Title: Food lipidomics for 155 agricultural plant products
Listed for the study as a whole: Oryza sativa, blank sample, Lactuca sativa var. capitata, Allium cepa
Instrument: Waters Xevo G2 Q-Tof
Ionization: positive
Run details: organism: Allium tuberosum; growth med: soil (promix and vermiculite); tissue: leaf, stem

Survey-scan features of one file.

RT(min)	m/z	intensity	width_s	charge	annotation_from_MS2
8.59	836.761	1.8e3	9	1
8.60	994.850	8.6e3	10	1
8.60	1035.876	2.1e3	8	1
8.63	900.793	3.9e4	7	1
8.63	690.607	2.2e3	4	-
8.65	941.823	3.5e3	8	1
8.65	905.736	1.9e3	9	-
8.65	750.705	1.6e3	4	-
8.68	704.630	2.5e4	7	1	C48H82NO2+
8.68	409.381	2.1e4	7	1	C30H49+
8.68	862.793	2.9e3	7	1
8.72	950.824	2.9e3	7	1
8.72	862.778	2.1e3	6	-
8.73	950.831	2.9e3	4	1
8.75	824.765	3.9e3	7	1
8.76	1317.373	1.8e3	5	1
8.77	1276.348	1.1e4	5	-
8.77	964.804	5.9e3	10	1
8.77	1320.384	1.9e3	6	1
8.78	1277.349	1.6e4	5	1
8.78	678.616	2.6e3	8	1
8.80	926.814	1.7e4	5	1	C59H108NO6+
8.80	964.810	5.2e3	11	1
8.81	850.781	7.8e3	7	1
8.81	764.782	2.1e3	6	1
8.81	967.832	2.0e3	6	1
8.82	383.367	2.1e3	7	1
8.86	545.508	2.5e3	2	1
8.87	790.741	4.5e3	6	1
8.87	698.677	4.1e3	6	1
8.90	917.823	2.5e3	3	-
8.91	876.797	1.8e4	7	1	TG 52:2, C55H102O6 [M+NH4]+
8.91	718.642	4.0e3	6	1
8.91	423.396	3.6e3	6	1
8.91	1010.916	1.6e3	14	-
8.92	718.649	4.3e3	7	-
8.97	692.629	3.9e4	7	1	C47H82NO2+
8.97	397.381	2.3e4	7	1	C29H49+
8.97	952.828	4.3e3	5	1
8.98	902.813	5.7e3	7	1
8.99	546.508	1.9e3	5	1
9.01	747.668	2.1e3	5	1
9.05	409.381	1.7e4	8	1	C30H49+
9.05	706.645	1.2e4	7	1	C48H84NO2+
9.10	928.828	1.3e4	6	1	C59H110NO6+
9.13	1392.406	1.7e3	5	-
9.14	1351.368	1.1e4	7	1
9.14	1350.367	7.4e3	6	-
9.16	978.859	1.0e4	5	1
9.16	680.630	4.1e3	7	1
9.18	383.366	3.9e3	7	-
9.20	830.770	2.5e3	6	-
9.21	992.834	2.0e4	10	1
9.22	747.601	1.9e3	8	1
9.23	1033.862	2.6e3	5	1
9.24	707.642	2.1e3	6	1
9.27	954.841	8.9e3	5	1
9.27	1034.875	1.7e3	3	-
9.28	423.397	4.5e3	8	1
9.29	720.661	3.2e3	7	1
9.35	694.644	3.9e4	8	1	C47H84NO2+
9.35	397.382	3.2e4	8	1	C29H49+
9.35	1371.253	4.5e3	5	1
9.40	904.823	6.7e3	6	1
9.40	726.707	2.0e3	6	-
9.42	830.768	2.7e4	6	1
9.42	871.798	3.3e3	6	1
9.42	921.643	2.4e3	5	1
9.42	872.791	1.6e3	8	1
9.44	919.638	2.2e3	7	1
9.45	980.861	2.7e3	5	1
9.51	1425.383	8.2e3	6	1
9.51	968.859	2.6e3	5	1
9.51	1428.381	5.1e3	5	1
9.51	1424.382	5.8e3	6	-
9.56	930.843	1.9e3	6	1
9.58	956.857	6.2e3	5	1
9.69	858.801	5.7e3	5	-
9.69	1020.871	4.1e3	8	1
9.71	859.806	3.3e3	6	-
9.72	908.819	5.1e3	5	1
9.75	391.283	1.8e3	4	-
9.76	982.875	5.8e3	5	1
9.81	970.873	1.8e3	5	-
9.84	870.802	7.4e3	4	1
9.85	397.381	4.7e3	6	1
9.85	900.851	1.9e3	1	-
9.85	932.858	3.3e3	7	1
9.88	1498.402	3.8e3	4	1
9.91	898.833	2.3e4	7	1
9.91	949.673	5.2e3	8	1
9.92	858.802	6.1e4	7	1
9.92	939.859	2.2e3	7	1
9.94	947.673	4.5e3	7	1
10.06	910.835	2.3e3	4	-
10.07	984.892	4.0e3	4	1
10.10	910.824	1.8e3	2	-
10.19	976.879	1.1e4	6	1
10.19	837.819	1.8e3	5	-
10.20	1575.397	2.0e3	1	-
10.21	836.816	2.8e3	6	-
10.24	1572.424	3.2e3	6	1
10.24	1576.418	3.9e3	5	1
10.27	977.891	1.7e3	1	-
10.30	147.932	1.7e3	1	-
10.32	938.863	5.1e3	5	1
10.38	1016.741	2.1e3	7	-
10.40	926.862	4.9e4	6	1
10.40	967.890	4.8e3	6	1
10.40	1017.737	3.5e3	7	1
10.41	886.831	1.2e4	6	1
10.49	914.859	2.5e3	3	1
10.51	914.870	1.9e3	3	-
10.52	978.893	3.4e3	6	-
10.54	979.894	3.4e3	4	-
10.59	1007.918	2.2e3	7	1
10.60	966.894	1.7e4	6	1
10.60	1055.770	1.6e3	3	1
10.69	864.846	6.5e3	5	-
10.70	865.850	3.9e3	5	-
10.72	978.854	2.2e3	4	1
10.74	391.283	1.7e3	24	1
10.86	1044.942	9.8e3	6	1
10.89	995.921	1.7e3	5	1
10.90	954.894	1.3e4	6	1
10.92	905.885	2.1e3	5	1
10.94	904.882	2.7e3	6	-
11.02	1006.929	2.4e3	6	1
11.07	1035.962	2.5e3	2	-
11.10	1035.948	3.6e3	4	-
11.10	1083.802	2.7e3	5	1
11.11	994.929	2.9e4	7	1
11.11	1085.806	3.2e3	6	1
11.13	1036.961	3.7e3	4	1
11.21	982.933	2.2e3	4	-
11.23	983.931	1.7e3	4	-
11.26	892.886	1.8e3	5	-
11.27	1046.965	2.5e3	6	1
11.32	1035.969	2.7e3	2	-
11.34	1034.959	3.9e3	6	1
11.43	932.924	2.1e3	3	-
11.45	391.285	1.7e3	13	-
11.48	934.918	1.9e3	6	1
11.50	932.912	5.0e3	8	1
11.70	1024.966	2.4e3	7	1
11.72	1022.959	8.6e3	7	1
11.72	1063.990	1.7e3	4	-
11.77	391.283	1.9e3	6	-
11.98	1062.989	4.5e3	6	1
12.15	960.931	1.6e3	4	-
12.44	391.283	1.7e3	22	1
13.22	146.980	1.7e3	4	-
13.30	144.982	4.0e3	26	-
13.43	146.980	1.8e3	18	-
